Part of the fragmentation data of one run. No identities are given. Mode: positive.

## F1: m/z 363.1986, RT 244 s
strong (>30%): 362.241 363.198

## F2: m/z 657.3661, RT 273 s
strong (>30%): 657.367
weak (<5%): 657.267

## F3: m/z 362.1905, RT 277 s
strong (>30%): 362.192
medium (5-30%): 233.070

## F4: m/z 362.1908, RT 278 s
strong (>30%): 362.191

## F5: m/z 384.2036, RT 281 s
strong (>30%): 384.202

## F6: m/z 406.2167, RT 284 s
strong (>30%): 406.217
medium (5-30%): 405.242

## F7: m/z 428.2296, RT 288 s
strong (>30%): 428.229
medium (5-30%): 425.718

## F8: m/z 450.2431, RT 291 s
strong (>30%): 450.243
weak (<5%): 447.235 447.733

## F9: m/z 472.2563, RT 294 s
strong (>30%): 472.256
medium (5-30%): 469.246 469.749
weak (<5%): 470.248

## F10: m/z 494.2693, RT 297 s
strong (>30%): 494.271
medium (5-30%): 491.771
weak (<5%): 177.109

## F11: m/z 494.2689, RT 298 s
strong (>30%): 494.269
weak (<5%): 133.086

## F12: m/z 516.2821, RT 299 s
strong (>30%): 516.281
weak (<5%): 133.085 177.108 513.273 513.775

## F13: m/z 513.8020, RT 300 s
strong (>30%): 133.085 491.257

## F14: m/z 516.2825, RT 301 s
strong (>30%): 516.280
medium (5-30%): 514.265

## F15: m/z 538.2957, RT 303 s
strong (>30%): 538.295
weak (<5%): 177.112 535.285 536.276

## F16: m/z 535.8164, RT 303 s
strong (>30%): 166.086 177.111

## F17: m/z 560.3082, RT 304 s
strong (>30%): 560.308
weak (<5%): 133.086 144.075 177.110 188.105 221.136 557.307 557.797 558.296

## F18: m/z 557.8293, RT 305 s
strong (>30%): 133.085 144.075

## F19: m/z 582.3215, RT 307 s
strong (>30%): 582.322
medium (5-30%): 579.315
weak (<5%): 579.812 580.312

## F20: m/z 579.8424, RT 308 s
strong (>30%): 133.087 177.111

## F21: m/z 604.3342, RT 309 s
strong (>30%): 604.334
weak (<5%): 144.075 601.842

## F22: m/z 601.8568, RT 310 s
strong (>30%): 144.074 166.091 177.111

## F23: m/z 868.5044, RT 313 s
strong (>30%): 868.504

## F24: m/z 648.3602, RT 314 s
strong (>30%): 648.363
medium (5-30%): 144.075 645.358

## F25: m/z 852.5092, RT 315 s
strong (>30%): 852.510
weak (<5%): 808.003 850.480

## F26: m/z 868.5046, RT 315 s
strong (>30%): 868.504

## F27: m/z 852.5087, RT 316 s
strong (>30%): 852.508
weak (<5%): 808.014

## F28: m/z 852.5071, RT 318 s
strong (>30%): 852.509
weak (<5%): 807.993

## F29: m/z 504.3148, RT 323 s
strong (>30%): 215.127
medium (5-30%): 216.130 504.317
weak (<5%): 107.086 125.098 133.085 144.076 217.133

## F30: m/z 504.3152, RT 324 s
strong (>30%): 215.127
medium (5-30%): 125.096 216.131 504.315
weak (<5%): 133.086

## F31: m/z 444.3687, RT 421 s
strong (>30%): 307.263 444.368
medium (5-30%): 99.045 109.101 123.116 133.101 147.117 245.225 263.235 308.266 325.273
weak (<5%): 95.086 105.069 107.085 119.085 121.101 161.133 326.275

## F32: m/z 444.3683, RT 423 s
strong (>30%): 307.263 444.368
medium (5-30%): 95.085 99.044 109.100 133.100 147.116 245.226 263.236 308.266 323.257 325.273
weak (<5%): 107.086 123.116 135.115 175.147 309.272 326.276

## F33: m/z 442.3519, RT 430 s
strong (>30%): 323.257 324.260 442.352
medium (5-30%): 121.100 141.127 155.108 169.157 261.221 279.232 307.263
weak (<5%): 95.086 107.089 133.102 149.134 183.137 251.238

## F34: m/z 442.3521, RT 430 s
strong (>30%): 323.257 442.350
medium (5-30%): 121.101 141.127 169.158 183.137 261.220 307.262 324.260 325.269
weak (<5%): 95.088 99.046 109.101 123.116 155.107 185.152 233.223 251.233

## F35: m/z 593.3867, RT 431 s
strong (>30%): 593.388

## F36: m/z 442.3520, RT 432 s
strong (>30%): 323.258
medium (5-30%): 153.127 307.264 324.261 325.271 442.351
weak (<5%): 95.089 99.046 109.099 121.101 141.128 155.107 169.159 183.138 251.236 261.217 279.232 440.260

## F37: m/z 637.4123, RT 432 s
strong (>30%): 637.414
weak (<5%): 637.901

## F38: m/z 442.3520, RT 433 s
strong (>30%): 323.257
medium (5-30%): 153.127 324.262 325.266 442.352
weak (<5%): 97.064 102.096 109.100 119.086 121.101 135.117 149.133 181.158 197.152 233.224 251.235 279.231 440.263

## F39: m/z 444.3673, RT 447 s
strong (>30%): 325.273 326.277 444.368
medium (5-30%): 99.044 109.099 121.098 133.100 183.136 184.142 199.132 200.136 245.223 307.264 327.281

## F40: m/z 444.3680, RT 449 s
strong (>30%): 325.273 326.276 444.366
medium (5-30%): 95.086 99.043 109.100 135.117 155.143 183.139 199.131 245.227 307.262
weak (<5%): 263.239 327.285

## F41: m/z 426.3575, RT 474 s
strong (>30%): 307.263
medium (5-30%): 308.266 426.357
weak (<5%): 95.086 109.100 123.116

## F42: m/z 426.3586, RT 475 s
strong (>30%): 307.263
medium (5-30%): 308.266 426.358
weak (<5%): 95.086 109.102 121.101 123.116 309.269

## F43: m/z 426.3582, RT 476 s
strong (>30%): 307.263
medium (5-30%): 95.086 308.266 426.358
weak (<5%): 109.102 123.116 309.271

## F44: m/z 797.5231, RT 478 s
strong (>30%): 797.522
weak (<5%): 296.291

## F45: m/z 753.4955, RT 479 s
strong (>30%): 753.497

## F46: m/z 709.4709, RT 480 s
strong (>30%): 709.470
weak (<5%): 357.144 371.204

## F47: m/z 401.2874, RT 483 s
strong (>30%): 401.288
medium (5-30%): 283.263 296.294
weak (<5%): 284.266 297.298

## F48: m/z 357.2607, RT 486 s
strong (>30%): 357.260
medium (5-30%): 296.295

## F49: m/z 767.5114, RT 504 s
strong (>30%): 767.511
medium (5-30%): 443.203

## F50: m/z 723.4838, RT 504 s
strong (>30%): 723.485
weak (<5%): 399.177 721.392

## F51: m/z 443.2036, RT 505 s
strong (>30%): 443.205
medium (5-30%): 142.938 227.201
weak (<5%): 307.261 363.246

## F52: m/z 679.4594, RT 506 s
strong (>30%): 679.459
weak (<5%): 371.163

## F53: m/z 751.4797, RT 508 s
strong (>30%): 751.480
weak (<5%): 227.198

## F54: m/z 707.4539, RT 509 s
strong (>30%): 707.454
weak (<5%): 184.072 337.206

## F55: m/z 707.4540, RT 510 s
strong (>30%): 707.454
weak (<5%): 184.070 319.196 320.193 337.201

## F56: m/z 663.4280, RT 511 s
strong (>30%): 663.429
weak (<5%): 662.442

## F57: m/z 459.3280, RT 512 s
strong (>30%): 283.263 459.328
weak (<5%): 284.266

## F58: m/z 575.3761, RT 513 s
strong (>30%): 575.376
weak (<5%): 228.206 375.195 573.341

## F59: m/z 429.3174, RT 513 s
strong (>30%): 309.277 310.309 429.317
medium (5-30%): 295.260 311.311 427.302

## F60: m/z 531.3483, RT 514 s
strong (>30%): 531.350
weak (<5%): 142.940 331.171 411.309 529.314

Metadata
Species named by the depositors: Homo sapiens
MS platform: maXis
Material: child mattress dust
Health: no asthma
Title: Mattress Dust
